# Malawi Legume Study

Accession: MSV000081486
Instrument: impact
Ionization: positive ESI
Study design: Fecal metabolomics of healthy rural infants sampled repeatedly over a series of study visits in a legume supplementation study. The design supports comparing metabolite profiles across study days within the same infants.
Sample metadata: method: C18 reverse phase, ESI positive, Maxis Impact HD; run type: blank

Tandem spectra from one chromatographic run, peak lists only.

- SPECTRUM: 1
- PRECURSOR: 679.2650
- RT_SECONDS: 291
        mz  Intensity
=====================
  365.1355        100
  337.1065         68
  366.1410         12
  338.1089          7
  365.0643          5

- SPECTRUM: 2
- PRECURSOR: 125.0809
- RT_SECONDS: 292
        mz  Intensity
=====================
  125.0822        100
   84.9606         64
  102.9715         27
   84.0425         26
  123.0205         21

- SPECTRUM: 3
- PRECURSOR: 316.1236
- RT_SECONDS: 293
        mz  Intensity
=====================
  149.0592        100
  150.0615         15
  105.0332         11

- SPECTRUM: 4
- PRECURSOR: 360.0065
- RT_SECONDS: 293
        mz  Intensity
=====================
  163.0757        100
  164.0771         20
  105.0329         12
  342.2276          8
  261.1170          8
  351.0298          7
  245.9575          6
  197.0264          6
  246.0235          6
   85.0778          6
  226.0020          6
  338.1893          6
  149.0607          5
  225.0200          5
  257.0387          5
   99.9897          5
  134.0116          5
  207.0554          5
  317.9757          4
  129.0928          4
  257.0651          4

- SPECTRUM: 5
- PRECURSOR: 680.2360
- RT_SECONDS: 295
        mz  Intensity
=====================
  365.1363        100
  337.1032         52
  366.1382         19
  338.1053         13

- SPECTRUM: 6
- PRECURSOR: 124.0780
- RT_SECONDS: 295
        mz  Intensity
=====================
   84.0427        100
  107.0565         74

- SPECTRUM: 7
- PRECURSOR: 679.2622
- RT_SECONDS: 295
        mz  Intensity
=====================
  365.1346        100
  337.1047         44
  366.1387         23
  338.1056         13

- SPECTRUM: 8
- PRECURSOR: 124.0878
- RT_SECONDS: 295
        mz  Intensity
=====================
  124.0859        100
  122.0208          9

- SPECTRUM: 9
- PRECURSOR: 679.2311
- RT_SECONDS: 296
        mz  Intensity
=====================
  365.1365        100
  337.1049         63
  366.1364         26
  338.1076         11
  367.1417          5

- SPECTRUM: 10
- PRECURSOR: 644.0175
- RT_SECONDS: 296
        mz  Intensity
=====================
  640.9932        100
  149.0614         42
  379.0606         38
  541.1136         38
  329.1379         37
  537.0063         37
  217.0376         35
  389.0005         33
  290.0009         32
  307.9476         32
  557.1789         32
  642.4022         31
  508.7601         30
  609.3070         30
  505.0104         29
  641.5229         29
  186.2224         27
  361.0239         27
  467.0778         27
  548.9241         27
  240.8338         26
  287.0534         26
  404.8900         26
  434.9833         26
   80.9467         24
  356.8976         24
  388.9047         24
  492.2168         24
  504.9201         24
  539.0131         24
  583.0555         24
  337.1013         23
  359.8423         23
  557.2672         23
  283.0707         20
  313.9361         20

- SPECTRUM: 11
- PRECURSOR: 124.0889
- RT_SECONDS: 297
        mz  Intensity
=====================
  124.0869        100
   97.0282          3
   83.0604          3
  113.9510          3
  108.0548          2

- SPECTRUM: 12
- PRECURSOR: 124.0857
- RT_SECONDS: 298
        mz  Intensity
=====================
  124.0870        100
  121.0281          5
   97.0766          5
   84.9594          5

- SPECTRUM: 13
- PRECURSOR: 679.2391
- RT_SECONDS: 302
        mz  Intensity
=====================
  365.1345        100
  337.1024         50
  366.1372         18
  338.1059         13

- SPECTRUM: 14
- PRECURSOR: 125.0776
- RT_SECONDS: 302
        mz  Intensity
=====================
  125.0760        100
   84.9618         43
  113.0405         16
   97.0749         10
  107.0527          9
   84.0455          9
   83.9165          8

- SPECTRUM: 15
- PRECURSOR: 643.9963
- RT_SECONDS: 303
        mz  Intensity
=====================
  602.0165        100
  558.0164         88
  442.4405         81
  328.2319         70
   84.0523         67
  335.1770         65
  366.1445         65
  338.6869         63
  576.7710         63
  602.0482         63
  332.1822         58
  494.7008         56
  642.3445         53
  132.9335         51
  422.8617         51
  517.9779         51
  641.0120         51
  519.9865         49
  571.9652         49
  586.3962         49
  284.0998         47
  328.1498         47
  498.0638         47
  519.9075         47
  238.0279         44
  243.1352         44
  249.2542         44
  305.1084         44
  337.0633         44
  365.1120         44
  365.9587         44
  510.9937         44
  539.5118         44
  171.1046         42
  286.9295         42
  288.9253         42

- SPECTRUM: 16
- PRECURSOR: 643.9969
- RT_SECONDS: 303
        mz  Intensity
=====================
  305.1317        100
  291.2064         83
  641.5082         77
  343.1447         75
  435.1463         70
  467.2392         68
  540.0948         68
  373.9726         66
  128.9445         60
  196.9400         60
  602.0480         60
  588.8777         57
  188.1119         53
  286.9985         53
  332.1713         53
  272.8596         51
  337.1104         51
  293.1256         49
  495.4603         49
  543.1597         49
  335.1781         47
  422.9605         47
  427.0299         47
  621.0023         47
  642.2816         47
  340.1713         45
  197.0083         43
  558.6057         43
  125.0699         41
  241.1100         41
  285.0583         41
  471.2711         41
  334.1052         40
  375.0541         38
  386.0039         38
  430.1888         38

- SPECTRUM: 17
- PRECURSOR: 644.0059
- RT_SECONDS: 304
        mz  Intensity
=====================
  644.0099        100
  337.1117         18
  640.9909         16
  327.1388          8
  331.0850          8
  149.0585          8
   86.0978          7
  334.7043          7
  337.0838          7
  463.8741          7
  541.1586          7
  143.1051          6
  230.0607          6
  575.9030          6
  627.5064          6
  144.0670          6
  151.1106          6
  487.1441          6
  451.6758          6
  543.1408          6
  585.0119          5
  258.0669          5
  265.1850          5
  460.9536          5
  500.0937          5
  608.9437          5
  109.1023          5
  204.0844          5
  282.0374          5
  331.1102          5
  429.1270          5
  569.4457          5
  641.9459          5
  192.8906          5
  233.0305          5
  353.0596          5

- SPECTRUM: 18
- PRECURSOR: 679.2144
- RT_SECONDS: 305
        mz  Intensity
=====================
  365.1346        100
  337.1032         53
  366.1439         16
  338.1055         10

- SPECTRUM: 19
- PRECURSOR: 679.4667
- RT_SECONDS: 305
        mz  Intensity
=====================
  365.1344        100
  337.1015         69
  366.1398         20
  338.1064         13
  679.4617         12

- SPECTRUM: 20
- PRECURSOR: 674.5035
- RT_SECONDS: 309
        mz  Intensity
=====================
  365.1374        100
  674.4982         80
  337.1028         63
  175.1312         22
  644.7422         16
  657.4549         12
  317.1739         12
  212.9107         11
  233.1676         11
  423.2133         11
  508.1365         10
  366.1415         10
  657.4988         10
  497.4649         10
  617.0195          9
  102.1006          9
  305.0410          9
  517.0368          9
  527.1003          9
  588.8500          9
  251.7791          8
  338.1111          8
  331.2085          8
  429.1098          8
  581.7173          8
  593.8640          8
  278.9560          8
  462.5374          8
  582.1812          8
  583.1422          8
  611.8530          8
  145.0867          7
  254.9182          7
  466.8904          7
  558.0112          7
  594.7755          7

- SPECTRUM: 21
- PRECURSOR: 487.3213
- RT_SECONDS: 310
        mz  Intensity
=====================
  487.3228        100
  437.4439         15
  337.1034         14
  267.0560         13
  155.0422         13
  181.0072         10
  313.2755         10
  215.0324          9
  334.0652          9
  453.0057          9
  153.0303          9
  163.9933          9
  238.1295          9
  234.9996          8
  285.0558          8
  265.0104          8
  398.9736          8
  456.4916          8
  447.2787          7
  312.2553          7
  312.9902          7
  466.0379          7
   95.0864          7
  155.1077          7
  105.0275          7
  328.1264          7
  343.0196          7
  159.0716          6
  219.0123          6
  270.9013          6
  286.0678          6
  305.0724          6
  324.9280          6
  373.1108          6
  216.0256          6
  277.1241          6

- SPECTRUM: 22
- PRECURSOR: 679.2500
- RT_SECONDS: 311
        mz  Intensity
=====================
  365.1344        100
  337.1031         52
  366.1429         23
  338.1114          5

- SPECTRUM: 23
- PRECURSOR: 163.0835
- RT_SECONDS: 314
        mz  Intensity
=====================
  105.0324        100
  108.0729         36
  105.0146         29

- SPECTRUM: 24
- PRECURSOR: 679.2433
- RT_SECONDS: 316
        mz  Intensity
=====================
  365.1348        100
  337.1042         61
  366.1354         15
  677.4483         14
  338.1067          8
  366.0911          5

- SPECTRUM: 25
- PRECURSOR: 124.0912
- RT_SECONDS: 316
        mz  Intensity
=====================
   79.0571        100

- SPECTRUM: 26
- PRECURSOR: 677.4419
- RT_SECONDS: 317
        mz  Intensity
=====================
  365.1356        100
  337.1026         40
  366.1381         19
  677.4432         10
  338.1109          7

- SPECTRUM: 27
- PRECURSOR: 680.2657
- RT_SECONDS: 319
        mz  Intensity
=====================
  365.1351        100
  337.1048         59
  366.1369         16
  338.1088         14
  677.4333          6
  367.1402          6

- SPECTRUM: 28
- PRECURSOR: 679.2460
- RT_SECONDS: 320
        mz  Intensity
=====================
  365.1344        100
  337.1026         56
  366.1387         18
  338.1128         15
  367.1427          8
  677.4440          7

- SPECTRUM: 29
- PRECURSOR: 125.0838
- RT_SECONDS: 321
        mz  Intensity
=====================
  102.9716        100
  119.9493        100
   84.9597         73

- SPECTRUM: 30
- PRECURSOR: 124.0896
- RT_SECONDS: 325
        mz  Intensity
=====================
  124.0874        100
   84.0443          6
  117.9568          5
  107.0607          4

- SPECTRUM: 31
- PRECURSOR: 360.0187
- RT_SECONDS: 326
        mz  Intensity
=====================
  163.0754        100
  164.0769         12
   95.0499         11
  358.2711         11
  324.2862         11
  318.0800         10
  177.0862         10
  190.1692          9
  314.9467          8
  299.1277          7
  105.0332          7
  187.9538          7
  236.8755          7
  294.9633          7
  324.2384          7
  232.9301          6
   88.1137          6
  312.2423          6
  275.1286          6
  333.1891          6
  249.0784          5
  327.9281          5
  341.2582          5

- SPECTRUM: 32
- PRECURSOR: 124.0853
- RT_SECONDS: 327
        mz  Intensity
=====================
  124.0862        100
  107.0849          4
   97.0764          4
   84.9602          3
  103.0759          3

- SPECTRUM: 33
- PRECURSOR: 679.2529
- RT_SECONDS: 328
        mz  Intensity
=====================
  365.1348        100
  337.1042         64
  366.1394         26
  338.1125         10
  367.1299          8
  337.0649          7
  677.4396          4
  184.0753          4

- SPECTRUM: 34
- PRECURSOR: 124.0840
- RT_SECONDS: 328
        mz  Intensity
=====================
  124.0861        100
   97.0785          6
   84.0456          5
  122.0225          5
   82.0656          4
   98.0740          4
   84.9598          3
  113.9599          3

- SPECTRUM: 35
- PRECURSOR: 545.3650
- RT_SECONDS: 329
        mz  Intensity
=====================
  545.3655        100
  337.1115         40
  338.0916         12
  347.0397         12
  299.1861         11
  505.5106         11
  177.0284         10
  387.2481         10
  365.1348          9
  407.3234          9
  231.0016          9
   98.9869          8
  208.1277          8
  233.0826          8
  543.3033          8
  175.0230          8
  237.0096          8
  476.5713          8
  331.2154          8
  466.5359          8
  185.1259          7
  267.0419          7
  277.9671          7
  320.9801          7
  529.1620          7
  255.0660          7
  514.5915          7
  543.2137          7
  249.0096          6
  397.9565          6
  459.9710          6
  478.7940          6
  503.3362          6
  325.0533          6
  368.3336          6
  543.0533          6

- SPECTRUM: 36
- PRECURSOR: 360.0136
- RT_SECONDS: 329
        mz  Intensity
=====================
  163.0752        100
  105.0341         24
  164.0813         23
   82.0290         11
  216.1896         10
   93.0694         10
  298.1333          9
  125.0491          9
  343.1849          9
  278.9998          8
  106.0334          7
  192.9064          7
  263.1356          7
  342.1763          7
  163.0396          6
  358.2264          6
  342.2595          6
  149.0544          5
  289.9970          5
  302.1356          5

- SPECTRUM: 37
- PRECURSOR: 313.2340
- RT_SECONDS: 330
        mz  Intensity
=====================
  149.0593        100
  313.2330         26
  105.0341         14

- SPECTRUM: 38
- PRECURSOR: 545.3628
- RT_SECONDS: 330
        mz  Intensity
=====================
  545.3670        100
  337.1100         16
  539.0971          9
  507.1960          7
  126.0650          7
  355.9383          7
  282.9582          7
  223.9925          6
  197.0061          6
  162.1165          6
  312.7207          6
  484.0271          6
  352.9971          6
  391.2550          5
  177.0181          5
  217.0595          5
  298.9706          5
  393.9648          5
  423.0297          5
  516.0264          5
  417.0774          5
  489.2907          5
  517.2045          5
  184.0753          4
  407.0383          4
  460.9533          4
  499.1566          4
  136.0791          4
  246.9167          4
  334.0178          4
  365.1401          4
  462.1177          4
  527.0746          4
  540.0300          4
  447.1933          4
  472.1854          4

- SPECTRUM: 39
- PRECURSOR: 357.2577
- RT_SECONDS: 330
        mz  Intensity
=====================
  357.2614        100
  355.2836         18
  163.0707         15
  105.0341          7
   85.0182          6
  135.1343          6
  281.0959          5
  293.7614          5
  108.0862          5
  223.1405          5
  327.1447          5
  141.0620          5
  306.9650          5
  355.1871          4
  294.9498          4
  249.0862          4
  175.1366          4
  345.1203          4
  149.0584          4
   90.9764          3
  109.1022          3

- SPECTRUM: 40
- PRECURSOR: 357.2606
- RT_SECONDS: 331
        mz  Intensity
=====================
  357.2588        100
  163.0747         16
  355.2806         15
  149.0614          6
  339.1750          4
  340.2539          4
  163.0292          4
  235.0824          4
  348.9999          3
  219.0451          3
  284.9573          3
  123.0840          3
  212.9346          3
  281.2071          3
  211.0910          3
  355.1726          3
  114.0545          2
  159.0833          2
  197.0543          2
  209.9099          2
  218.9565          2
  285.0670          2
  319.0255          2
